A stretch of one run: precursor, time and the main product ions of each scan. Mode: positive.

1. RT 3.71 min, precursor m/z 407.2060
MEDIUM (5-20%)	405.1578, 389.1882, 363.1790, 293.2179, 291.1523, 278.1953, 253.1314, 249.1155, 221.1069, 125.0948, 105.0413
STRONG (20-50%)	405.1910, 233.0821
VERY STRONG (>50%)	407.2072

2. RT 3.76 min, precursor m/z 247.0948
MEDIUM (5-20%)	229.1450, 218.0881, 211.1734, 211.1457, 207.0581, 203.1493, 198.9629, 167.0338, 97.0707, 95.0510, 81.0722
STRONG (20-50%)	124.0805
VERY STRONG (>50%)	247.0983, 213.1501

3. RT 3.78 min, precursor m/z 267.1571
STRONG (20-50%)	265.1514, 265.1378, 249.1320, 207.1066, 205.1269, 191.1090, 185.0826, 185.0534, 123.0810, 122.0975, 111.0792
VERY STRONG (>50%)	223.1337, 209.1084, 181.1190

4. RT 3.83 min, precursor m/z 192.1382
MEDIUM (5-20%)	175.1131, 175.0840, 122.0741, 113.0603, 106.0559, 105.0680
STRONG (20-50%)	122.0962
VERY STRONG (>50%)	192.1342

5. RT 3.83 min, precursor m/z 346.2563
STRONG (20-50%)	327.1999, 294.2138, 293.1929, 291.1880, 267.1538, 209.1287, 186.1278, 172.1241, 167.0354, 105.0144
VERY STRONG (>50%)	311.2235, 311.1699, 164.0798, 107.0866

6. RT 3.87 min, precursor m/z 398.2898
WEAK (<5%)	380.2142, 373.1352, 363.2172, 363.1932, 259.0761, 256.1765, 141.0949, 85.0401
MEDIUM (5-20%)	396.2804, 380.2758, 285.1904, 284.1764, 196.1662
VERY STRONG (>50%)	398.2859

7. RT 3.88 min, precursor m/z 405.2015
MEDIUM (5-20%)	403.2555, 388.2002, 369.1942, 111.0768
STRONG (20-50%)	403.2191, 403.1808, 387.1320, 245.1410, 227.1366, 227.1078, 217.1087, 213.1149, 181.0804
VERY STRONG (>50%)	387.2016

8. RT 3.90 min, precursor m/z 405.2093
STRONG (20-50%)	403.1944, 389.2170, 386.2238, 385.2244, 369.2210, 269.1510, 218.1454, 217.0995, 189.1195, 125.0580, 97.0731
VERY STRONG (>50%)	387.1969, 245.1398, 227.1303

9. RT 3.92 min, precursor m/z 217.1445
MEDIUM (5-20%)	162.1554
STRONG (20-50%)	197.0096, 190.1523, 183.1411, 173.1357, 135.1150, 125.0937, 105.0242
VERY STRONG (>50%)	191.0403, 183.0930, 115.0766

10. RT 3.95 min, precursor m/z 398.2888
WEAK (<5%)	396.2770, 396.1813, 380.2841, 379.2526, 378.2279, 337.0984, 284.1933, 268.1888, 233.1053, 213.1629, 196.1703, 149.0609
MEDIUM (5-20%)	212.1630
VERY STRONG (>50%)	398.2924

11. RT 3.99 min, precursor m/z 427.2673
WEAK (<5%)	425.0264, 409.2613, 407.1878, 391.0970, 289.1761, 275.1161, 267.1685, 251.1734, 135.0800, 105.0379
MEDIUM (5-20%)	425.2236, 409.2191, 233.0829
VERY STRONG (>50%)	427.2658

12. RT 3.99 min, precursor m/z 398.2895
MEDIUM (5-20%)	396.2810, 396.2061, 361.2347, 284.1747, 282.1707, 268.1903, 254.1735, 212.1576, 189.1153, 116.0441, 112.0724, 112.0621
STRONG (20-50%)	149.0621
VERY STRONG (>50%)	398.2918

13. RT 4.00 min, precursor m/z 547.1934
MEDIUM (5-20%)	528.2947, 349.2001, 339.1077, 309.1597, 308.1627, 307.1705, 307.1581, 261.1059, 261.0611, 233.0788, 199.0474
STRONG (20-50%)	338.1087, 309.2021
VERY STRONG (>50%)	337.1040

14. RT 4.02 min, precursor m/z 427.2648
MEDIUM (5-20%)	117.0800
STRONG (20-50%)	425.3090, 425.2587, 253.1637, 211.1339, 205.1291, 191.1054, 175.1271, 163.0705, 160.1289, 141.0933, 117.0909, 107.0939
VERY STRONG (>50%)	425.2141

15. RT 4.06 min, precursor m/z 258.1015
STRONG (20-50%)	241.1756, 240.1338, 239.1574, 239.1341, 223.1663, 215.0273, 197.0162, 181.1252, 178.9940, 164.0642
VERY STRONG (>50%)	258.1048, 164.0817, 163.0714, 105.0336

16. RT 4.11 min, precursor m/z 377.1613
WEAK (<5%)	277.0760, 255.0504
MEDIUM (5-20%)	313.0976, 296.0844, 259.1033, 215.0271, 197.0836, 197.0141, 179.0003, 160.9904, 149.0619, 105.0344
STRONG (20-50%)	295.0825
VERY STRONG (>50%)	258.1018

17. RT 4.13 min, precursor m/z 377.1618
MEDIUM (5-20%)	233.1521, 179.0029, 93.0738
STRONG (20-50%)	375.2079, 375.1224, 360.2105, 359.2363, 215.0284, 197.0132, 160.9917, 149.0573, 105.0339
VERY STRONG (>50%)	295.0846, 258.0977

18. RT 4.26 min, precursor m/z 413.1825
STRONG (20-50%)	413.1813, 395.2192, 393.2332, 351.1476, 248.1315, 235.1283, 224.1613, 193.0944, 93.0720, 89.0623
VERY STRONG (>50%)	411.2389, 307.1209, 203.0909, 149.0612

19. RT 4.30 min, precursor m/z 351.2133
WEAK (<5%)	334.2082, 333.1826, 317.1982, 303.1228, 217.0741, 199.1123, 177.0822, 109.1092
MEDIUM (5-20%)	349.1527, 335.1815, 234.1255, 101.0487
STRONG (20-50%)	349.1959
VERY STRONG (>50%)	351.2109

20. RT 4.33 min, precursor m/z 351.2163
MEDIUM (5-20%)	349.1209, 333.2203, 331.1921, 295.2078, 217.1991, 192.1081, 179.1139, 171.1124, 116.0720, 101.0587, 99.0829, 95.0497
VERY STRONG (>50%)	351.2115, 349.2035

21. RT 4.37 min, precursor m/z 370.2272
MEDIUM (5-20%)	368.1866, 353.2731, 351.2589, 335.2440, 335.1814, 282.1436, 273.1842, 251.1165, 204.0969, 195.0936
STRONG (20-50%)	368.2217, 209.1118
VERY STRONG (>50%)	370.2325, 281.1365

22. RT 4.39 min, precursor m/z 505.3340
WEAK (<5%)	503.3111, 487.2668, 295.1624, 267.1499, 265.1387, 262.1068, 261.1083, 246.1270, 233.0810, 229.0798, 89.0642
MEDIUM (5-20%)	503.2621, 503.2172
VERY STRONG (>50%)	505.3334

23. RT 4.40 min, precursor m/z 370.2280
MEDIUM (5-20%)	368.2602, 335.2410, 327.1273, 282.1345, 211.1164, 173.0964
STRONG (20-50%)	368.2132, 351.2555, 277.2086, 229.1338, 211.1389, 109.0954
VERY STRONG (>50%)	370.2240, 281.1365

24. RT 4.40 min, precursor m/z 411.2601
STRONG (20-50%)	409.1654, 391.2214, 309.1553, 289.1509, 259.1361, 251.1273, 237.1081, 207.1500, 177.1650, 151.1090, 127.1112
VERY STRONG (>50%)	409.2431, 409.2183, 226.1782

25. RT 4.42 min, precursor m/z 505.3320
MEDIUM (5-20%)	471.2438, 295.1490, 284.1361, 262.1114, 261.1110, 249.1103, 223.1297, 223.0948, 173.1339, 163.1122
STRONG (20-50%)	503.3038, 267.1592, 227.1329
VERY STRONG (>50%)	505.3321

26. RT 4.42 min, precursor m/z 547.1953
WEAK (<5%)	527.2991, 337.1626, 239.1073, 105.0617
MEDIUM (5-20%)	545.3482, 545.3188, 545.2881, 338.1102, 335.1810, 335.1391, 307.1317, 261.1089, 233.0727
VERY STRONG (>50%)	337.1047

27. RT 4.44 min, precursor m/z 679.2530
WEAK (<5%)	263.1318, 211.1344
MEDIUM (5-20%)	367.2059, 367.1739, 365.1987, 352.2008, 351.1290, 349.2007, 338.1180
STRONG (20-50%)	366.1421, 353.2302, 337.1055
VERY STRONG (>50%)	365.1350, 351.2166

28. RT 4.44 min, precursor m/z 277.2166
STRONG (20-50%)	259.1658, 251.1729, 241.1030, 211.9906, 193.1545, 177.1546, 125.0206
VERY STRONG (>50%)	275.1361, 261.1700, 247.0820, 221.1587, 177.1238, 161.0963, 95.0918

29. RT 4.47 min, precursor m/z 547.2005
WEAK (<5%)	545.3544, 545.3294, 545.2824, 403.2188, 363.2060, 335.1847, 261.1492, 169.1001
MEDIUM (5-20%)	351.2208, 338.1095, 307.1493, 261.1070, 233.0810
VERY STRONG (>50%)	337.1061

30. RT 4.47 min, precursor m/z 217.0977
WEAK (<5%)	105.0347
MEDIUM (5-20%)	199.1262, 199.0698
VERY STRONG (>50%)	217.1013

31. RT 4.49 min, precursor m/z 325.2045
STRONG (20-50%)	215.1006, 145.1079, 113.0642, 109.1017, 107.0871, 91.0600
VERY STRONG (>50%)	309.2039, 307.1895, 291.1693, 207.1369, 191.1153, 173.1261, 113.0903, 97.0983

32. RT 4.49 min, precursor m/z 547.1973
WEAK (<5%)	400.6868, 318.1503, 307.1601, 210.1450, 183.1139
MEDIUM (5-20%)	545.2603, 349.2149, 339.1103, 338.0949, 335.1862, 275.1319, 261.1031
STRONG (20-50%)	233.0746
VERY STRONG (>50%)	337.1011

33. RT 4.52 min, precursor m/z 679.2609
MEDIUM (5-20%)	425.2167, 367.2112, 365.1861, 353.2187, 352.2145, 349.2054, 338.0982, 337.0384, 335.1832, 269.1696
STRONG (20-50%)	366.1409, 351.2124
VERY STRONG (>50%)	365.1358, 337.1052

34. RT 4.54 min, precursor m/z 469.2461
MEDIUM (5-20%)	467.2633, 467.2301, 451.2326, 381.1563, 281.1395, 275.1718, 262.1143, 261.0556, 261.0323, 231.0742, 162.1073
STRONG (20-50%)	469.2502, 233.0775
VERY STRONG (>50%)	261.1094

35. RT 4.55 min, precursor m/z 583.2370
WEAK (<5%)	580.3300, 524.2342, 283.1448
MEDIUM (5-20%)	581.3654, 581.3001, 463.1947, 343.1566, 337.1066, 283.1176, 267.1610, 261.1032, 201.1264
STRONG (20-50%)	523.2181
VERY STRONG (>50%)	583.2350

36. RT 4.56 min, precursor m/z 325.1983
STRONG (20-50%)	307.1500, 291.1971, 290.1861, 271.1780, 241.1334, 189.1178, 181.0848, 161.1156, 121.1066, 111.0422
VERY STRONG (>50%)	323.1708, 307.1955, 289.1740, 97.0662

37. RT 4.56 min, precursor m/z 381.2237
MEDIUM (5-20%)	379.2001, 379.1645, 335.2292, 226.1465, 196.1441, 193.0840, 183.1358, 183.1161, 175.1033, 165.0933, 107.0893
STRONG (20-50%)	379.2407, 196.1667
VERY STRONG (>50%)	381.2229

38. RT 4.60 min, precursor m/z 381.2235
MEDIUM (5-20%)	361.1968, 335.2175, 291.1977, 261.1014, 226.1458, 217.1929, 196.1725, 193.1327, 193.1153, 167.0661
STRONG (20-50%)	379.2485, 379.2097, 379.1744
VERY STRONG (>50%)	381.2217

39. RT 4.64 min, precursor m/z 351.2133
MEDIUM (5-20%)	333.1916, 317.2146, 299.1880, 298.1122, 291.1559, 275.1956, 265.1263, 253.1346, 237.1529, 235.1685, 207.1003, 163.1325
VERY STRONG (>50%)	351.2086, 349.1960

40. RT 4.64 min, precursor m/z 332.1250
MEDIUM (5-20%)	306.0961, 296.2319, 294.2118, 277.2248, 277.2025, 261.0988, 155.0836, 150.0670, 128.1183, 127.1160
STRONG (20-50%)	295.2263, 166.0603, 165.0547
VERY STRONG (>50%)	149.0592

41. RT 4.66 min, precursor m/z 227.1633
MEDIUM (5-20%)	209.0834, 208.1362, 195.1325, 139.0719, 107.0833, 99.0460
STRONG (20-50%)	211.1013, 210.1562, 209.1490, 209.1216, 163.1114, 135.0806, 95.0893
VERY STRONG (>50%)	227.1594

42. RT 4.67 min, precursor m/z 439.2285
MEDIUM (5-20%)	437.2775, 437.2373, 437.2222, 437.1733, 436.2797, 264.1650, 261.1135, 247.1616, 173.1053, 153.1276, 149.0505, 125.0939, 95.0856
VERY STRONG (>50%)	439.2277

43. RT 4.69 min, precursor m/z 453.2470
MEDIUM (5-20%)	367.0883, 334.0707, 265.1292, 235.1381, 210.1227, 209.1155, 201.1272, 195.0996, 144.1022, 95.0881
STRONG (20-50%)	451.2715, 451.2405, 233.0795
VERY STRONG (>50%)	453.2479

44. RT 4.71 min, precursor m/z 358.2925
WEAK (<5%)	296.1948
MEDIUM (5-20%)	356.2880, 356.2411, 339.2141, 305.1871, 227.1227, 213.1030, 163.1103, 151.1126, 105.0197, 95.0894, 91.0541
STRONG (20-50%)	163.0758
VERY STRONG (>50%)	358.2939

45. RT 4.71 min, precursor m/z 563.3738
WEAK (<5%)	561.2580, 544.2715, 373.2034, 352.2262, 337.0908, 323.1728, 291.1261, 233.0666, 227.1137, 125.0969
MEDIUM (5-20%)	561.3520, 353.0980, 261.1137
VERY STRONG (>50%)	563.3718

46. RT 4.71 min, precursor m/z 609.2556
MEDIUM (5-20%)	607.3643, 607.3197, 607.2842, 549.2284, 489.1943, 369.1594, 365.1351, 351.2164, 265.1569, 265.1359, 227.1428
STRONG (20-50%)	338.1034, 337.1081
VERY STRONG (>50%)	609.2552

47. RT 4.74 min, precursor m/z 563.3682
MEDIUM (5-20%)	543.2818, 447.2707, 397.2204, 353.1100, 351.1945, 349.2021, 337.0966, 324.1939, 323.1831, 183.1121
STRONG (20-50%)	561.3342, 561.2664, 261.1027
VERY STRONG (>50%)	563.3693

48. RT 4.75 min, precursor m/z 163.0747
MEDIUM (5-20%)	107.0539, 91.0547
VERY STRONG (>50%)	163.0779, 105.0346

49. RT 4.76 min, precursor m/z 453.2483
WEAK (<5%)	359.2573, 286.0622, 272.1118, 233.0801, 228.1738, 211.1001, 191.0767, 131.0975, 125.0920, 95.0086
MEDIUM (5-20%)	451.2534, 451.2305, 227.1277
VERY STRONG (>50%)	453.2471

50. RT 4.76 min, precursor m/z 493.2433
WEAK (<5%)	365.1382, 337.1111, 301.2112, 296.1707, 287.2371, 269.1349, 267.1103, 261.1134, 229.1275, 185.0725, 139.0421
MEDIUM (5-20%)	491.2964, 491.2578
VERY STRONG (>50%)	493.2373

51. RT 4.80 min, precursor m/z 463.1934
WEAK (<5%)	461.1957, 460.2439, 397.1590, 365.1922, 306.1503, 255.1606, 243.0706, 233.0710, 97.0555
MEDIUM (5-20%)	461.2529, 443.2646, 347.1119, 245.1331
VERY STRONG (>50%)	463.1926

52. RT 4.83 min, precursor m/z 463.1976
WEAK (<5%)	426.2362, 405.2219, 369.2312, 362.1241, 255.1166, 237.1041, 222.0880, 109.1002
MEDIUM (5-20%)	461.3036, 461.2445, 442.4150, 341.1626, 243.0789
VERY STRONG (>50%)	463.1931

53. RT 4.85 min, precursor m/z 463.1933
WEAK (<5%)	460.3261, 382.2486
MEDIUM (5-20%)	461.2268, 355.1814, 341.1612, 261.1091, 261.0632, 247.0913, 243.0790, 223.1100, 175.0851, 167.1044, 125.0952
VERY STRONG (>50%)	463.1930

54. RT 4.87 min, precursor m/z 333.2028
WEAK (<5%)	317.2051, 277.2170, 272.1680, 251.2436, 251.2039, 205.0862, 205.0633, 133.0924, 105.0339, 99.0856
MEDIUM (5-20%)	331.1884, 279.2384, 149.0594
VERY STRONG (>50%)	333.2001

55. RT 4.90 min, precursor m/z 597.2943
MEDIUM (5-20%)	595.2852, 595.2006, 351.2051, 351.1598, 338.1105, 337.1086, 269.1349, 269.1061, 227.1334, 197.0828, 123.0813
STRONG (20-50%)	595.3392, 409.1871
VERY STRONG (>50%)	597.2921

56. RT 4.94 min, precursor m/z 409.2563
MEDIUM (5-20%)	407.2039, 357.2273, 335.2229, 333.1459, 235.0715, 217.0589, 203.1519, 193.1161, 183.0914, 182.1230, 109.0648, 108.0239
STRONG (20-50%)	407.2476
VERY STRONG (>50%)	409.2542

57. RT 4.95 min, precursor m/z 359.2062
MEDIUM (5-20%)	357.1748, 349.1552, 343.2090, 339.1579, 337.0986, 241.1381, 219.1281, 217.1441, 189.1158, 149.0521, 95.0479
STRONG (20-50%)	341.1917, 189.0831
VERY STRONG (>50%)	163.0762

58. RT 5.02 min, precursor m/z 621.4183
WEAK (<5%)	619.2468, 366.1372, 349.1834, 305.1718, 261.0813, 191.1080
MEDIUM (5-20%)	619.3469, 619.3122, 365.1340, 337.1055, 308.0950, 261.1113
STRONG (20-50%)	307.0949
VERY STRONG (>50%)	621.4184

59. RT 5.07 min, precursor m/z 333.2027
MEDIUM (5-20%)	331.1935, 316.2291, 313.2421, 259.2007, 225.0927, 217.1194, 212.1203, 173.1254, 133.0984, 125.0928, 111.0694
STRONG (20-50%)	315.2125
VERY STRONG (>50%)	333.2017, 149.0583

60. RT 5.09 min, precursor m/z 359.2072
MEDIUM (5-20%)	359.2057, 317.1519, 209.1248, 199.1395, 179.0724, 173.1146, 164.0771, 149.0339, 125.0986, 99.0601
STRONG (20-50%)	357.1986, 191.0782, 167.1079
VERY STRONG (>50%)	163.0775

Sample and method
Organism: Homo sapiens
MS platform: maXis
Material: skin swab
Extract: 80% methanol
Method: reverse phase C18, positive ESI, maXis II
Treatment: decomposition of donor body outdoors
Clinical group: deceased
Data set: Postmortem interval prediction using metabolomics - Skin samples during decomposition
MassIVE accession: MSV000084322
